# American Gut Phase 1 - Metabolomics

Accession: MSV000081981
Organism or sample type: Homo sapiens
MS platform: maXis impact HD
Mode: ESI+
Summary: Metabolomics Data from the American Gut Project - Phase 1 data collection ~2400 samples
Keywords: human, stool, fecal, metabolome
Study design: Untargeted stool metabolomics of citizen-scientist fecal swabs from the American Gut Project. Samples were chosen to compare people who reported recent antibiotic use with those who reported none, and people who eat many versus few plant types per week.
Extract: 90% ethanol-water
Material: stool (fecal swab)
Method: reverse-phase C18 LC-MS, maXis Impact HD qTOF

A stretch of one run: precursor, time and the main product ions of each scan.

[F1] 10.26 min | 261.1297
LARGE:
261.1305
MEDIUM:
90.9801
SMALL:
126.0281,144.0351,158.9676,164.1059,175.0114,179.1312,184.0991,190.9984,215.0966,233.0083,244.0180,259.0874,259.1776

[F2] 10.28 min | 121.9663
LARGE:
121.9671
SMALL:
110.9486

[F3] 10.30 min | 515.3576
LARGE:
515.3578
MEDIUM:
210.9594,223.9504,226.9520,301.1444,353.0123,399.4206,444.2887,457.3339
SMALL:
137.1344,147.0172,212.0857,256.2584,270.3163,283.1750,377.7906,437.2859,512.3975

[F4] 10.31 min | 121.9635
LARGE:
121.9664
SMALL:
95.0611

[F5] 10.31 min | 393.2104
LARGE:
393.2072
MEDIUM:
90.9790,158.9706,226.9505
SMALL:
80.9472,147.0115,168.0402,184.8953,191.0153,226.0545,256.9409,322.9706,336.9888,354.9763,377.2926,390.2511,391.1613,391.1873

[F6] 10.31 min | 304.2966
LARGE:
164.9021,168.0364,190.0218,212.2342
MEDIUM:
87.9771,91.0541,103.9874,104.0101,155.9630,170.0316,212.2024,213.2388,258.0108,302.3273

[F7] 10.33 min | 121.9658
LARGE:
121.9657
SMALL:
80.9481

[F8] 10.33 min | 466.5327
LARGE:
466.5331
MEDIUM:
464.4302
SMALL:
90.9741,109.1002,146.9945,168.0304,205.1058,227.9538,273.0378,312.9253,330.0127,349.8721,352.8126,394.9932,400.9921,407.2249,417.9930,464.2566

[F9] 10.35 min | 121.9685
LARGE:
121.9655
SMALL:
82.0629

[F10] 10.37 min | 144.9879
LARGE:
121.9667
MEDIUM:
131.9633
SMALL:
104.0445

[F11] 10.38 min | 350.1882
LARGE:
158.9653,168.9198,212.9723,222.2398,227.0305,233.0189,249.1542,263.1214,279.9174,284.1116,324.9682,348.3865

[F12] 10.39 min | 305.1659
LARGE:
168.0386,190.0208
MEDIUM:
91.0539,92.0570,101.0731,104.0067,136.9807,147.0182,169.0403,170.0323,187.1347,191.0065,214.2400,248.0444,258.1009,261.0162,285.1362,303.1384

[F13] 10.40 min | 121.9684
LARGE:
121.9677,122.0982
MEDIUM:
122.0752

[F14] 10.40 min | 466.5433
LARGE:
466.5365
MEDIUM:
464.5143
SMALL:
216.2014,226.9550,260.2944,297.0739,340.1248,346.0727,352.0192,369.0981,385.2961,396.2487,405.2426,407.3249,412.3795,425.1896,445.3590,464.9768

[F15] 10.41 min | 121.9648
LARGE:
121.9668
SMALL:
95.0621,103.9513

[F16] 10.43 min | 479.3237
LARGE:
479.3255
MEDIUM:
226.9505
SMALL:
104.9990,120.9367,134.0891,158.9571,256.2802,263.9385,267.1715,270.1505,299.2318,311.2238,312.1439,342.8639,344.8678,387.2202,443.3090,472.9710

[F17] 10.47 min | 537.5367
LARGE:
282.2810,537.5384
MEDIUM:
101.0706,103.9864,281.2882,283.2835,299.2953
SMALL:
106.9638,115.0728,158.9684,162.9962,197.1358,219.1736,268.9735,326.9381,403.0018,479.3322,513.0260
